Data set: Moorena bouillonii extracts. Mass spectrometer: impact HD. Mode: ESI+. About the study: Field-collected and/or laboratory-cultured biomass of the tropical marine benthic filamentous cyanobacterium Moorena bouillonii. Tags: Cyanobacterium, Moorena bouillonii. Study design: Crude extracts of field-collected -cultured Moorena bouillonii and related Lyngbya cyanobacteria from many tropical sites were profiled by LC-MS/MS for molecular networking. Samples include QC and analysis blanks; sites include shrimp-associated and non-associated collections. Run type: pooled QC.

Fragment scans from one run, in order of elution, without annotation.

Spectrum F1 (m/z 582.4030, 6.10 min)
# Mass,RelativeIntensity
151.051,1
173.135,3
179.046,1
191.089,1
247.076,1
425.225,1
558.016,3
579.316,1
579.377,1
579.425,1
580.419,1
580.481,1
582.401,100

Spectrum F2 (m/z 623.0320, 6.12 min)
# Mass,RelativeIntensity
269.925,5
287.937,4
289.933,6
290.917,4
329.947,4
331.944,13
351.952,8
353.948,5
373.956,4
393.964,24
395.960,5
413.972,15
415.967,14
455.984,18
457.980,6
475.990,22
477.986,40
478.983,4
540.004,96
541.008,11
558.015,32
623.032,100

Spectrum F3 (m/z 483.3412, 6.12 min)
# Mass,RelativeIntensity
81.038,3
95.057,4
109.075,2
123.088,4
135.092,3
137.033,2
137.107,2
161.109,2
367.355,3
422.333,2
423.318,100
424.321,27
425.329,3
481.284,5
481.354,12
483.338,23

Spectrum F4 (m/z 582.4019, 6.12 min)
# Mass,RelativeIntensity
115.087,2
145.077,1
173.133,3
181.064,1
191.087,1
223.079,1
251.113,1
265.126,1
270.113,1
325.128,2
425.224,1
579.388,1
580.392,2
580.581,1
582.402,100

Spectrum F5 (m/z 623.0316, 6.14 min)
# Mass,RelativeIntensity
269.924,4
289.931,5
331.944,10
351.951,8
353.947,4
373.957,4
393.964,18
413.971,13
415.968,12
455.983,18
457.980,6
475.990,20
477.986,32
478.984,4
540.004,89
541.007,10
558.014,28
623.032,100

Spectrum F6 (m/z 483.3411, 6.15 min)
# Mass,RelativeIntensity
81.038,4
93.039,3
95.057,5
105.042,3
107.057,3
109.074,2
121.076,4
123.015,4
137.107,3
149.107,2
161.110,3
237.090,3
251.111,2
310.206,5
422.332,5
423.318,100
424.322,32
425.327,9
444.321,7
481.243,3
481.359,9
483.339,19

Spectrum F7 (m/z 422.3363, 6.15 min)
# Mass,RelativeIntensity
198.074,50
199.076,6
294.211,5
310.206,100
311.209,25
312.190,5
420.318,1
422.337,30

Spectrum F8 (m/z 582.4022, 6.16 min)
# Mass,RelativeIntensity
99.049,1
105.042,1
151.051,1
173.132,2
270.112,2
271.108,1
312.121,1
322.239,1
325.131,1
396.224,1
425.225,2
444.322,1
517.896,1
558.015,1
579.387,2
579.445,1
579.589,1
580.408,1
580.474,1
580.549,1
580.601,1
582.402,100

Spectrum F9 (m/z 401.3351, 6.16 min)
# Mass,RelativeIntensity
81.037,22
95.056,71
107.057,69
109.074,45
121.074,60
123.092,51
137.110,42
147.094,71
149.109,100
159.094,49
161.111,75
163.131,33
175.128,35
187.131,46
189.144,28
203.161,30
215.162,22
217.176,45
231.197,40
271.229,25
399.255,25
399.301,47

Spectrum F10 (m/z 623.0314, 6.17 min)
# Mass,RelativeIntensity
269.923,4
287.935,4
289.932,6
311.938,4
329.949,4
331.945,11
351.951,8
353.948,5
393.965,19
395.960,4
413.971,14
415.967,12
455.983,18
457.981,4
475.990,18
477.985,34
478.985,4
540.004,89
541.006,10
558.015,29
559.017,4
623.031,100

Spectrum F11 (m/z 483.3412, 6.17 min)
# Mass,RelativeIntensity
81.037,3
95.054,3
121.075,2
135.091,2
147.094,2
184.868,3
249.095,2
283.261,2
310.207,7
319.135,4
364.332,2
367.349,2
375.202,6
422.341,6
423.317,100
424.323,28
425.328,6
444.321,9
480.439,2
481.362,19
481.549,3
483.344,15

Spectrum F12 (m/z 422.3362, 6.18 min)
# Mass,RelativeIntensity
198.073,52
199.076,8
208.153,1
294.211,7
295.216,1
310.206,100
311.209,27
312.187,5
312.207,3
422.337,29

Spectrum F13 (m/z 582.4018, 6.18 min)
# Mass,RelativeIntensity
173.130,2
270.108,6
271.112,2
312.121,3
325.134,3
326.149,1
344.113,2
367.178,1
381.197,1
393.325,1
396.215,1
425.223,5
444.316,2
558.013,2
579.345,1
579.445,1
579.497,1
579.538,1
580.279,1
580.345,1
580.399,1
582.402,100

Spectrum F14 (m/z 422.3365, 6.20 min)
# Mass,RelativeIntensity
198.073,57
199.076,8
240.086,1
282.136,2
294.211,7
310.206,100
311.209,25
312.189,4
312.208,4
422.336,28

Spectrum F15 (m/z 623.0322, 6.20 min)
# Mass,RelativeIntensity
119.059,7
289.933,6
331.945,10
351.950,6
353.947,4
373.958,5
393.964,19
413.971,13
415.967,12
455.983,16
457.978,6
475.990,19
477.985,34
478.986,4
540.004,89
541.007,10
558.015,29
623.031,100

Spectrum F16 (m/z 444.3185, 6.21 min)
# Mass,RelativeIntensity
121.076,7
123.014,10
137.031,10
184.869,8
187.015,9
318.211,71
336.218,7
348.258,6
359.022,6
377.267,6
430.346,9
441.295,9
442.298,6
444.318,100

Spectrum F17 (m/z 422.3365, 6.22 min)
# Mass,RelativeIntensity
170.075,1
198.073,67
199.076,8
282.136,2
294.209,6
295.215,1
310.206,100
311.210,24
312.186,4
312.208,3
313.191,1
422.336,32

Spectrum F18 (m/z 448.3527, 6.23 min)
# Mass,RelativeIntensity
187.019,2
224.085,1
247.119,3
279.110,1
318.211,56
319.215,18
320.218,2
334.207,1
335.208,1
336.223,8
338.237,2
348.262,2
359.262,3
360.256,2
430.343,10
431.344,6
445.324,3
446.319,2
446.362,1
448.352,100

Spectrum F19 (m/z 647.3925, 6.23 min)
# Mass,RelativeIntensity
181.067,2
291.107,2
311.136,2
394.337,2
441.288,4
611.425,2
644.450,3
645.496,4
647.392,100

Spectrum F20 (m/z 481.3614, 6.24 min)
# Mass,RelativeIntensity
171.096,5
198.073,9
310.207,18
311.209,14
364.312,6
422.332,27
423.330,9
441.295,9
444.321,12
478.416,26
479.208,5
479.261,6
479.442,6
481.361,100

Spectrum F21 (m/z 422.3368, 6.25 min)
# Mass,RelativeIntensity
149.001,2
170.077,1
198.073,58
199.077,9
240.088,1
294.211,6
295.210,1
310.206,100
311.209,25
312.184,4
420.273,1
422.336,32

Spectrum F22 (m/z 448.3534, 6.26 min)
# Mass,RelativeIntensity
206.078,1
224.092,1
226.106,1
246.113,1
247.120,4
265.135,1
318.212,67
319.214,18
320.221,2
334.208,3
336.223,11
337.222,5
338.238,2
348.260,4
349.263,1
359.252,2
360.262,1
377.266,2
430.341,10
431.349,4
446.327,1
448.353,100

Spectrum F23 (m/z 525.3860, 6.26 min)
# Mass,RelativeIntensity
104.025,2
116.026,1
123.090,1
137.110,1
151.035,2
192.047,1
207.078,2
249.131,1
265.096,1
287.238,4
288.238,2
319.208,1
322.245,1
413.256,1
447.365,1
507.377,1
522.588,1
523.597,1
525.384,100

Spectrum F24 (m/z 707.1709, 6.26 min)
# Mass,RelativeIntensity
73.013,3
223.046,9
224.050,4
225.034,4
286.002,4
299.051,7
300.050,6
301.055,5
302.043,3
355.062,12
356.062,13
357.060,16
358.061,6
359.022,7
360.018,2
361.017,7
371.092,3
372.095,3
373.093,5
431.082,5
705.484,2
707.170,100

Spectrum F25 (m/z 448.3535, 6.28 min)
# Mass,RelativeIntensity
187.016,1
206.080,2
207.083,1
224.092,1
246.112,2
247.120,5
248.127,2
318.211,66
319.215,17
320.216,1
334.210,2
336.223,10
337.223,3
348.262,4
349.265,1
358.245,1
359.252,3
360.260,2
377.263,1
430.341,9
431.345,3
448.352,100

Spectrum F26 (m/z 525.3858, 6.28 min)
# Mass,RelativeIntensity
104.023,2
116.026,1
132.023,1
151.034,2
207.079,2
249.127,2
287.237,5
288.236,1
322.244,1
404.322,1
413.255,1
522.591,1
523.302,1
523.598,1
525.385,100

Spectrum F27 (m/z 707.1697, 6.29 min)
# Mass,RelativeIntensity
167.036,2
223.047,6
224.046,2
225.046,4
284.998,4
297.074,2
299.049,4
300.054,3
301.050,2
355.061,9
356.061,9
357.059,15
358.062,3
359.023,3
360.021,3
361.021,4
371.093,2
373.092,4
430.085,4
431.086,3
432.080,2
707.170,100

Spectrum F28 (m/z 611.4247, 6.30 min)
# Mass,RelativeIntensity
115.084,2
116.025,1
173.133,3
255.217,8
256.222,1
282.206,1
283.250,8
284.255,1
311.284,1
326.296,2
407.193,1
441.299,1
608.309,1
609.292,1
609.344,1
609.419,1
611.423,100

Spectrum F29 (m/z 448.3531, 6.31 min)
# Mass,RelativeIntensity
187.016,1
206.079,1
224.091,1
247.119,5
248.124,1
264.124,1
279.109,1
318.212,59
319.215,16
320.221,1
334.205,3
336.224,9
337.221,3
338.231,2
348.258,3
350.275,1
359.254,2
360.258,2
377.267,2
430.342,8
431.345,3
448.353,100

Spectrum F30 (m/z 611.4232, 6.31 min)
# Mass,RelativeIntensity
109.078,1
115.084,2
173.133,2
174.137,1
185.116,1
223.046,1
231.178,1
255.217,5
256.221,1
283.251,6
284.254,1
284.798,1
326.293,1
441.294,1
442.291,1
479.264,1
504.254,1
592.466,1
608.312,1
609.341,1
609.389,1
611.423,100
